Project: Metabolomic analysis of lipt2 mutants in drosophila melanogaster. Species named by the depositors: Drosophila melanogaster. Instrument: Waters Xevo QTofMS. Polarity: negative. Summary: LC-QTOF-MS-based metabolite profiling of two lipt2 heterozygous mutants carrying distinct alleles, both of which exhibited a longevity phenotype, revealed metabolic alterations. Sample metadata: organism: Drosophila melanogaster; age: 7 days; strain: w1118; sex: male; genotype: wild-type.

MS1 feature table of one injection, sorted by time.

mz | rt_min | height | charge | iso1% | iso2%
142.021 | 0.09 | 1.1e1 | - | - | -
240.971 | 0.18 | 1.4e1 | - | - | -
60.017 | 0.19 | 8.1e0 | - | - | -
188.972 | 0.19 | 5.4e0 | - | - | -
284.997 | 0.19 | 4.1e0 | - | - | -
142.973 | 0.22 | 1.5e1 | - | - | -
299.014 | 0.25 | 4.1e0 | - | - | -
158.998 | 0.26 | 5.1e0 | - | - | -
182.966 | 0.28 | 6.1e0 | - | - | -
116.973 | 0.29 | 4.1e0 | - | - | -
366.998 | 0.33 | 1.5e1 | - | - | -
224.985 | 0.35 | 1.6e1 | - | - | -
586.917 | 0.35 | 6.8e0 | - | - | -
128.959 | 0.36 | 1.2e1 | - | - | -
60.018 | 0.38 | 1.3e1 | - | - | -
151.062 | 0.45 | 1.2e1 | - | - | -
901.279 | 0.46 | 1.2e1 | - | - | -
538.160 | 0.46 | 7.1e0 | - | - | -
126.189 | 0.46 | 4.1e0 | - | - | -
670.242 | 0.47 | 1.4e1 | - | - | -
128.042 | 0.47 | 9.5e0 | - | - | -
85.030 | 0.47 | 9.1e0 | - | - | -
585.199 | 0.50 | 1.1e1 | - | - | -
563.187 | 0.50 | 1.0e1 | - | - | -
411.141 | 0.50 | 6.8e0 | - | - | -
112.989 | 0.51 | 1.5e1 | - | - | -
169.051 | 0.51 | 1.1e1 | - | - | -
237.073 | 0.51 | 4.1e0 | - | - | -
187.008 | 0.51 | 4.1e0 | - | - | -
105.035 | 0.51 | 3.2e0 | - | - | -
880.246 | 0.51 | 3.0e0 | - | - | -
158.124 | 0.52 | 6.1e0 | - | - | -
570.181 | 0.54 | 1.2e1 | - | - | -
142.979 | 0.57 | 1.4e1 | - | - | -
142.019 | 0.57 | 9.1e0 | - | - | -
220.020 | 0.57 | 2.0e0 | - | - | -
240.968 | 0.60 | 9.1e0 | - | - | -
201.029 | 0.61 | 1.4e1 | - | - | -
242.974 | 0.61 | 8.1e0 | - | - | -
118.921 | 0.65 | 8.1e0 | - | - | -
